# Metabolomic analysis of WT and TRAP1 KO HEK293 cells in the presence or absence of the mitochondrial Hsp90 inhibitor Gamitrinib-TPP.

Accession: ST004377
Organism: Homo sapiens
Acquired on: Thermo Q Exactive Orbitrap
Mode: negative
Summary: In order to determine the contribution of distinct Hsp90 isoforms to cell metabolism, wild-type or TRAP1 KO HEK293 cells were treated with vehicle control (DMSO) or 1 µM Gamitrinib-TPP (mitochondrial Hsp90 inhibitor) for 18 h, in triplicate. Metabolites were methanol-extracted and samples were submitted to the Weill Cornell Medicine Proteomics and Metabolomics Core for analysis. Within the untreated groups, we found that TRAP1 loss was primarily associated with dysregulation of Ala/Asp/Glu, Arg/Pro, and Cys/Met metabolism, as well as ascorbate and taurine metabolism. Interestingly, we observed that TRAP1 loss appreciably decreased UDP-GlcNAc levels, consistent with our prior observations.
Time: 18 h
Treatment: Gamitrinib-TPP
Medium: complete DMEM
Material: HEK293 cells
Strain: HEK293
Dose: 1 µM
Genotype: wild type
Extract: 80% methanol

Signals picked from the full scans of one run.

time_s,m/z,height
547,203.030,4.1e4
547,382.029,3.9e4
547,293.100,2.9e4
548,320.011,2.3e5
548,135.045,1.5e5
548,71.014,1.3e5
548,284.052,1.2e5
548,203.068,1.2e5
548,349.102,1.0e5
548,176.002,6.7e4
548,367.105,5.4e4
548,232.083,4.5e4
548,201.113,4.0e4
548,192.959,2.9e4
549,161.046,2.0e5
549,366.055,9.7e4
549,163.040,7.2e4
549,256.094,5.8e4
549,420.059,4.7e4
549,502.062,3.4e4
549,114.028,3.2e4
549,486.085,3.2e4
549,487.108,3.1e4
549,321.068,3.1e4
549,359.015,3.0e4
549,365.136,2.7e4
549,421.079,2.6e4
549,119.050,2.3e4
551,344.073,2.9e5
551,360.130,2.3e5
551,322.078,8.1e4
551,448.058,5.4e4
551,360.047,5.2e4
551,218.033,5.1e4
551,426.063,4.7e4
551,338.056,4.2e4
551,508.064,3.0e4
551,361.007,3.0e4
551,304.090,2.8e4
552,383.123,1.8e5
552,278.044,8.8e4
552,405.105,8.5e4
552,238.025,8.4e4
552,426.076,7.8e4
552,202.049,7.6e4
552,182.071,4.9e4
552,265.044,4.9e4
552,176.981,3.6e4
552,220.996,3.4e4
552,240.022,3.4e4
552,399.097,3.2e4
553,124.992,1.2e5
553,404.082,7.1e4
553,180.075,6.2e4
553,248.054,5.4e4
553,180.074,4.8e4
553,150.056,2.5e4
553,185.118,2.4e4
554,189.041,2.2e5
554,276.055,7.8e4
554,354.032,7.6e4
554,115.023,3.2e4
554,324.044,2.6e4
554,274.105,2.5e4
556,171.078,3.5e4
556,97.004,3.2e4
556,320.028,3.1e4
557,187.010,1.3e5
557,114.031,6.0e4
558,98.967,3.4e4
560,270.935,2.6e4
560,215.068,2.3e4
561,239.040,9.4e4
561,174.993,7.7e4
561,321.043,4.0e4
562,233.078,4.9e4
562,115.023,3.2e4
562,269.013,3.1e4
564,116.973,2.5e5
564,143.992,1.2e5
564,381.009,1.1e5
564,230.104,4.8e4
564,175.072,3.5e4
564,186.114,2.7e4
564,132.067,2.5e4
564,193.037,2.4e4
565,545.014,3.2e4
565,256.996,2.6e4
566,124.004,8.7e4
568,157.026,1.6e5
568,155.021,2.8e4
568,232.083,2.3e4
569,102.056,9.7e4
569,141.012,7.6e4
569,262.955,7.3e4
569,313.931,7.1e4
569,233.978,7.0e4
569,274.037,5.8e4
569,142.996,5.3e4
569,233.924,3.3e4
569,236.953,2.4e4
570,241.093,1.2e5
570,447.035,1.1e5
570,168.078,6.7e4
570,209.934,5.9e4
570,285.046,5.8e4
570,174.962,4.6e4
570,218.964,4.1e4
570,314.928,3.5e4
570,400.999,2.5e4
570,276.932,2.5e4
572,254.961,1.4e5
572,244.068,1.4e5
572,173.057,7.9e4
572,344.958,4.4e4
572,220.945,4.0e4
572,246.110,3.8e4
572,184.059,3.3e4
572,302.948,3.2e4
572,140.973,3.1e4
572,211.931,2.5e4
572,492.991,2.4e4
573,154.948,2.4e5
573,214.049,1.6e5
573,178.072,1.1e5
573,145.062,7.2e4
573,216.046,5.4e4
573,336.899,4.4e4
573,368.977,3.9e4
573,323.096,2.9e4
573,255.097,2.5e4
573,234.922,2.3e4
574,173.958,3.0e5
574,99.006,2.8e5
574,235.954,2.6e5
574,210.932,2.4e5
574,174.955,2.1e5
574,194.906,1.1e5
574,286.912,9.0e4
574,292.946,6.3e4
574,155.947,2.8e4
574,340.924,2.4e4
576,232.925,2.7e5
576,135.045,1.2e5
576,204.971,1.1e5
576,286.974,5.9e4
576,234.976,4.8e4
576,288.909,4.3e4
576,310.902,4.3e4
576,270.943,2.5e4
577,246.981,2.1e5
577,336.964,4.4e4
577,205.083,3.5e4
577,224.078,2.9e4
577,338.999,2.6e4
578,152.996,4.0e4
578,248.973,3.1e4
578,352.946,2.6e4
580,206.067,5.7e4
581,135.045,1.3e5
581,314.982,2.9e4
581,372.097,2.5e4
582,141.012,7.9e4
582,410.988,6.2e4
582,529.038,4.1e4
582,280.979,3.0e4
582,421.002,2.6e4
582,369.121,2.6e4
582,128.040,2.5e4
583,222.135,8.4e4
583,141.022,7.3e4
583,427.019,5.0e4
585,328.985,1.1e5
585,175.072,7.2e4
585,463.012,7.0e4
585,465.118,2.9e4
585,161.036,2.6e4
585,154.997,2.6e4
586,383.115,2.3e5
586,387.027,2.0e5
586,345.016,1.2e5
586,141.061,3.2e4
586,232.094,2.4e4
587,181.029,1.7e5
587,263.013,1.7e5
587,179.048,8.1e4
587,360.990,5.1e4
587,426.961,3.1e4
587,485.003,2.9e4
587,179.045,2.8e4
587,442.993,2.5e4
587,260.975,2.5e4
589,365.032,1.7e5
589,209.005,5.7e4
589,198.976,4.8e4
589,369.099,3.6e4
589,167.046,3.0e4
589,291.008,2.8e4
590,403.001,6.8e4
590,252.066,5.0e4
